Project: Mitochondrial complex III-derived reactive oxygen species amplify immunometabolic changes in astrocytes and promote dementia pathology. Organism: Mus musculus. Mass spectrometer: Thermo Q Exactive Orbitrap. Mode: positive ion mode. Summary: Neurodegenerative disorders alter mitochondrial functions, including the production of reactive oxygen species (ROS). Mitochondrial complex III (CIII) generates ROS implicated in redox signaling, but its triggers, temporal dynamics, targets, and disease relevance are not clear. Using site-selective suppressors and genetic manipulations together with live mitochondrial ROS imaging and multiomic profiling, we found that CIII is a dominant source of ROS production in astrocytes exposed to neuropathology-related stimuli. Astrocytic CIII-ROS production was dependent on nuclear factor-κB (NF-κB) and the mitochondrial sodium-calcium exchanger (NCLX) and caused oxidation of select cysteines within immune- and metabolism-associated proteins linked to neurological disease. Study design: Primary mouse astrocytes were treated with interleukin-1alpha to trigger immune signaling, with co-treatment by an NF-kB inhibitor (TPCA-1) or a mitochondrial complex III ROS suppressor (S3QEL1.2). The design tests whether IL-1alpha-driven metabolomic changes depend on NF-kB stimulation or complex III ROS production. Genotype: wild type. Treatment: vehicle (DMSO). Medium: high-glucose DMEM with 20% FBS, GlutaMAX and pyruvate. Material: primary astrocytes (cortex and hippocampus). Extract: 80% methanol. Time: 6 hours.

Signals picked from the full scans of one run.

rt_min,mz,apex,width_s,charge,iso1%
7.14,156.042,1.9e5,12,-,-
7.14,324.089,1.4e5,7,-,-
7.14,348.038,6.6e4,9,-,-
7.14,278.170,5.7e4,9,-,-
7.14,460.088,5.4e4,11,-,-
7.14,225.038,4.6e4,12,-,-
7.14,295.115,4.0e4,25,-,-
7.16,118.082,4.9e5,13,-,-
7.16,373.181,3.2e5,15,1,24
7.16,118.092,2.4e5,16,-,-
7.16,378.085,1.7e5,13,1,38
7.16,264.081,1.4e5,11,-,-
7.16,118.093,1.3e5,16,-,-
7.16,202.107,1.2e5,18,-,-
7.16,306.028,7.4e4,9,-,-
7.16,479.120,7.3e4,11,-,-
7.16,199.041,6.1e4,9,-,-
7.16,480.121,5.6e4,9,-,-
7.16,224.042,5.2e4,11,-,-
7.16,457.150,4.6e4,9,-,-
7.16,350.017,3.8e4,12,-,-
7.19,294.114,1.1e5,31,-,-
7.19,118.100,6.4e4,13,-,-
7.19,118.073,6.2e4,13,-,-
7.19,336.074,6.2e4,12,-,-
7.19,184.096,5.9e4,11,-,-
7.19,267.030,4.2e4,7,-,-
7.21,137.045,4.3e5,17,-,-
7.21,269.087,1.4e5,15,-,-
7.21,327.140,1.1e5,9,-,-
7.21,176.128,7.0e4,40,-,-
7.21,407.148,4.9e4,18,-,-
7.21,455.171,3.8e4,12,-,-
7.23,291.069,4.9e5,15,1,14
7.23,307.043,1.5e5,11,-,-
7.23,165.044,1.0e5,39,-,-
7.23,258.073,8.2e4,18,-,-
7.23,332.096,7.7e4,13,-,-
7.23,310.128,3.9e4,18,-,-
7.25,123.055,5.0e5,11,-,-
7.25,236.074,2.7e5,40,-,-
7.25,403.177,9.8e4,17,-,-
7.25,602.234,5.5e4,32,-,-
7.25,580.240,4.9e4,12,-,-
7.25,378.135,4.5e4,34,-,-
7.27,132.108,3.1e5,15,-,-
7.27,132.118,1.1e5,12,-,-
7.27,451.138,7.1e4,20,-,-
7.27,673.308,6.1e4,11,-,-
7.27,220.069,5.5e4,13,-,-
7.27,362.197,5.4e4,12,2,65
7.27,361.696,5.1e4,9,-,-
7.29,79.021,4.9e5,137,-,-
7.29,700.417,1.8e5,10,1,48
7.29,174.123,1.8e5,16,-,-
7.29,516.260,1.2e5,13,1,50
7.29,132.113,1.1e5,12,-,-
7.29,349.176,8.8e4,15,-,-
7.29,383.210,8.5e4,7,2,55
7.29,337.126,6.0e4,21,-,-
7.29,199.084,6.0e4,9,-,-
7.29,357.098,5.4e4,28,-,-
7.29,338.122,4.7e4,38,-,-
7.29,87.093,4.4e4,12,-,-
7.29,522.211,4.4e4,12,-,-
7.29,239.111,4.0e4,10,-,-
7.31,257.116,3.8e5,18,-,-
7.31,460.223,2.4e5,12,1,30
7.31,591.305,2.1e5,10,1,61
7.31,367.168,2.1e5,16,1,30
7.31,520.232,1.7e5,15,1,47
7.31,138.066,1.6e5,11,-,-
7.31,427.244,1.6e5,9,2,87
7.31,438.729,1.6e5,10,2,83
7.31,382.210,1.5e5,10,2,65
7.31,438.228,1.3e5,10,-,-
7.31,180.076,1.2e5,11,-,-
7.31,350.712,1.1e5,9,2,61
7.31,165.044,9.3e4,22,-,-
7.31,285.164,7.2e4,11,-,-
7.31,427.176,7.2e4,13,-,-
7.31,569.323,6.2e4,10,-,-
7.31,390.152,5.4e4,18,-,-
7.31,429.156,5.4e4,17,-,-
7.31,474.250,5.2e4,12,-,-
7.31,404.179,4.7e4,16,-,-
7.31,514.767,4.3e4,7,-,-
7.31,405.156,4.3e4,10,-,-
7.31,426.192,4.1e4,11,-,-
7.33,132.110,2.1e5,12,-,-
7.33,258.093,6.8e4,15,-,-
7.33,350.171,5.8e4,16,-,-
7.33,115.075,5.2e4,15,-,-
7.33,337.176,5.1e4,13,-,-
7.33,804.389,4.9e4,10,-,-
7.33,237.075,4.4e4,9,-,-
7.33,622.799,4.1e4,6,2,43
7.33,515.767,3.9e4,6,-,-
7.35,498.250,9.3e4,15,1,44
7.35,250.050,8.9e4,15,-,-
7.35,86.099,7.8e4,10,-,-
7.35,307.146,6.5e4,13,-,-
7.35,782.407,6.1e4,11,1,55
7.35,518.239,5.7e4,15,-,-
7.35,450.159,4.5e4,17,-,-
7.35,153.090,4.1e4,41,-,-
7.35,82.065,4.0e4,9,-,-
7.37,86.093,9.5e4,15,-,-
7.37,178.053,5.2e4,12,-,-
7.37,296.095,4.7e4,31,-,-
7.37,216.089,4.0e4,12,-,-
7.39,389.150,1.7e5,37,-,-
7.39,380.114,7.8e4,29,-,-
7.39,130.050,5.9e4,16,-,-
7.39,258.119,5.6e4,20,-,-
7.39,491.192,5.2e4,9,-,-
7.39,355.119,4.7e4,20,-,-
7.39,451.156,4.3e4,14,-,-
7.39,471.153,4.0e4,9,-,-
7.41,407.223,1.9e5,10,1,32
7.41,449.158,1.1e5,21,-,-
7.41,317.155,7.6e4,14,-,-
7.41,489.213,6.9e4,10,1,50
7.41,429.204,6.5e4,11,-,-
7.43,171.076,4.2e5,14,1,9
7.43,86.060,1.4e5,25,-,-
7.43,84.081,9.0e4,158,-,-
7.43,358.131,6.5e4,10,-,-
7.43,276.128,5.1e4,10,-,-
7.43,418.140,4.5e4,10,-,-
7.43,376.129,4.2e4,8,-,-
7.43,336.149,4.1e4,11,-,-
7.43,338.104,4.1e4,12,-,-
7.43,206.087,3.9e4,9,-,-
7.45,160.108,9.6e4,14,-,-
7.45,416.212,8.1e4,13,-,-
7.45,380.082,4.7e4,14,-,-
7.45,298.110,4.5e4,10,-,-
7.47,146.081,3.0e5,13,1,9
7.47,138.055,1.9e5,16,-,-
7.47,246.082,1.3e5,11,-,-
7.47,168.063,1.0e5,13,-,-
7.47,379.087,4.8e4,14,-,-
7.47,440.122,4.1e4,10,1,47
7.49,227.037,2.2e5,11,-,-
7.49,224.128,3.9e4,51,-,-
7.49,369.048,3.8e4,10,-,-
7.51,150.058,2.7e5,4,-,-
7.51,118.082,6.9e4,28,-,-
7.54,178.086,3.1e5,14,1,10
7.54,308.025,4.4e4,45,-,-
7.56,247.003,3.1e5,46,-,-
7.56,348.038,1.3e5,25,1,25
7.56,128.953,7.6e4,20,-,-
7.56,181.031,5.4e4,8,-,-
7.56,330.973,4.7e4,13,-,-
7.56,269.010,4.6e4,30,-,-
7.56,249.001,4.3e4,16,-,-
7.56,308.007,4.2e4,26,-,-
7.58,225.020,1.3e5,25,1,25
7.58,350.017,6.5e4,29,-,-
7.58,432.008,5.4e4,13,-,-
7.58,206.087,3.9e4,10,-,-
7.60,350.120,3.1e5,13,1,17
7.60,90.091,2.9e5,16,-,-
7.60,306.028,1.5e5,25,1,29
7.60,410.129,8.1e4,13,1,34
7.60,312.999,6.5e4,28,-,-
7.60,264.017,5.1e4,20,-,-
7.60,349.124,4.2e4,10,-,-
7.62,309.069,1.8e5,21,1,25
7.62,245.160,8.8e4,13,-,-
7.62,451.080,7.4e4,16,1,38
7.62,391.072,7.0e4,16,-,-
7.62,205.086,5.1e4,6,-,-
7.62,432.111,4.3e4,9,-,-
7.62,248.004,4.0e4,16,-,-
7.62,368.093,4.0e4,24,-,-
7.64,276.143,1.3e5,29,-,-
7.64,170.117,1.2e5,15,-,-
7.64,491.176,4.2e4,10,-,-
7.66,249.060,1.6e5,16,-,-
7.66,350.095,1.0e5,18,1,33
7.66,194.084,9.8e4,23,-,-
7.66,150.051,9.8e4,8,-,-
7.66,170.060,6.1e4,14,-,-
7.66,206.066,5.0e4,18,-,-
7.68,287.087,4.3e5,16,1,21
7.68,146.060,2.4e5,14,1,10
7.68,328.113,2.2e5,16,1,26
7.68,244.092,2.0e5,13,-,-
7.68,144.080,1.4e5,18,-,-
7.68,352.207,5.1e4,11,-,-
7.70,118.065,1.3e5,15,-,-
7.70,302.145,1.2e5,11,-,-
7.70,112.050,1.2e5,15,-,-
7.70,165.044,1.2e5,29,-,-
7.70,130.065,1.1e5,15,-,-
7.70,580.206,4.9e4,10,-,-
7.70,480.102,3.8e4,15,-,-
